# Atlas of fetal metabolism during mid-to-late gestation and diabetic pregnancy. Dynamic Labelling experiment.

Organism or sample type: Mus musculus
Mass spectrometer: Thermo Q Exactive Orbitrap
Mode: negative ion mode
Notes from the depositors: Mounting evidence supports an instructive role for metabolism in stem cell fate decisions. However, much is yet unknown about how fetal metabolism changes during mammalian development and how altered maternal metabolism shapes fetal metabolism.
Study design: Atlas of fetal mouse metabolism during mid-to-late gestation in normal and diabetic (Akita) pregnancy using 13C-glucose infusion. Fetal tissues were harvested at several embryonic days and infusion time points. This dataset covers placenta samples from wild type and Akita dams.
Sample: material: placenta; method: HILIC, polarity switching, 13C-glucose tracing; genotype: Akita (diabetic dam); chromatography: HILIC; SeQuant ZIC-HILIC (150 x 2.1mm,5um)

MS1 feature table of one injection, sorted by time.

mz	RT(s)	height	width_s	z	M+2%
580.0440	467	4.2e4	17	-	-
192.9897	467	3.8e4	13	-	-
350.8687	467	3.3e4	20	-	-
206.0456	467	3.1e4	50	-	-
294.9025	467	2.3e4	20	-	-
498.0418	467	1.9e4	13	-	-
184.9665	467	1.6e4	33	-	-
205.1586	467	1.5e4	23	-	-
253.9052	467	1.4e4	26	-	-
138.0546	467	1.2e4	23	-	-
166.9560	467	1.0e4	23	-	-
103.0386	471	1.5e5	27	-	-
150.0328	471	1.3e5	17	-	-
416.0252	471	1.1e5	20	-	-
268.0852	471	9.7e4	17	-	-
232.9235	471	7.4e4	27	-	-
162.9591	471	6.6e4	27	-	-
173.9561	471	5.8e4	27	-	-
525.0539	471	4.4e4	17	-	-
155.9455	471	4.4e4	20	-	-
571.0804	471	3.6e4	14	-	-
174.9533	471	3.6e4	24	-	-
445.9734	471	3.4e4	14	-	-
530.1036	471	3.0e4	14	-	-
156.9428	471	2.9e4	20	-	-
348.1398	471	2.8e4	13	-	-
313.0519	471	2.7e4	40	-	-
206.9487	471	2.2e4	30	-	-
334.8951	471	1.9e4	17	-	-
134.9717	471	1.8e4	27	-	-
171.9590	471	1.6e4	13	-	-
258.9202	471	1.6e4	17	-	-
216.1342	474	1.8e5	17	-	-
73.0281	474	1.5e5	24	-	-
190.0167	474	1.2e5	14	-	-
337.0545	474	1.2e5	20	-	-
345.0092	474	9.8e4	20	-	-
138.0272	474	6.2e4	17	-	-
294.0486	474	6.1e4	17	-	-
648.1972	474	4.4e4	20	-	-
246.1450	474	4.1e4	21	-	-
276.1093	474	2.7e4	17	-	-
230.0213	474	1.8e4	17	-	-
236.1043	474	1.7e4	29	-	-
149.0594	474	1.5e4	36	-	-
278.0331	477	1.5e5	14	-	-
120.9794	477	1.5e5	21	-	-
192.0167	477	1.5e5	21	-	-
253.0491	477	1.1e5	27	-	-
272.0023	477	7.6e4	10	-	-
426.1602	477	7.4e4	14	-	-
130.0608	477	5.8e4	14	-	-
293.9841	477	5.7e4	14	-	-
313.0433	477	4.9e4	17	-	-
247.9834	477	4.6e4	10	-	-
329.0292	477	3.3e4	34	-	-
297.2425	477	2.3e4	347	-	-
269.2114	477	1.8e4	860	-	-
383.1181	477	1.6e4	27	-	-
164.0102	477	1.6e4	14	-	-
644.0279	481	1.6e5	14	-	-
258.0375	481	1.5e5	20	-	-
282.0377	481	1.2e5	17	-	-
341.1076	481	9.4e4	34	-	-
666.0097	481	7.7e4	14	-	-
305.5426	481	5.9e4	14	-	-
455.1524	481	4.5e4	14	-	-
343.1231	481	4.1e4	20	-	-
404.1029	481	3.8e4	20	-	-
151.5192	481	3.4e4	14	-	-
215.0661	481	2.9e4	14	-	-
401.0042	481	2.7e4	14	-	-
425.1288	481	1.9e4	30	-	-
199.0964	481	1.6e4	43	-	-
290.0873	484	2.1e5	17	-	-
243.0264	484	1.9e5	20	-	-
377.0842	484	1.3e5	24	-	-
427.0406	484	1.1e5	17	-	-
635.1196	484	1.0e5	17	-	-
202.0710	484	6.1e4	30	-	-
122.0233	484	4.7e4	31	-	-
208.9335	484	4.3e4	17	-	-
131.0350	484	4.2e4	70	-	-
379.0809	484	4.0e4	17	-	-
611.0879	484	3.3e4	14	-	-
331.0707	484	2.2e4	37	-	-
144.1097	484	2.0e4	909	-	-
198.9990	484	1.9e4	49	-	-
199.1327	484	1.7e4	80	-	-
136.0390	484	1.6e4	137	-	-
141.0654	484	1.5e4	43	-	-
242.0771	484	1.4e4	27	-	-
260.0879	488	1.8e5	20	-	-
769.0727	488	1.4e5	13	-	-
221.0655	488	1.1e5	31	-	-
239.0332	488	1.0e5	20	-	-
791.0545	488	9.7e4	13	-	-
396.1131	488	9.1e4	27	-	-
194.9046	488	7.2e4	37	-	-
201.0504	488	6.9e4	20	-	-
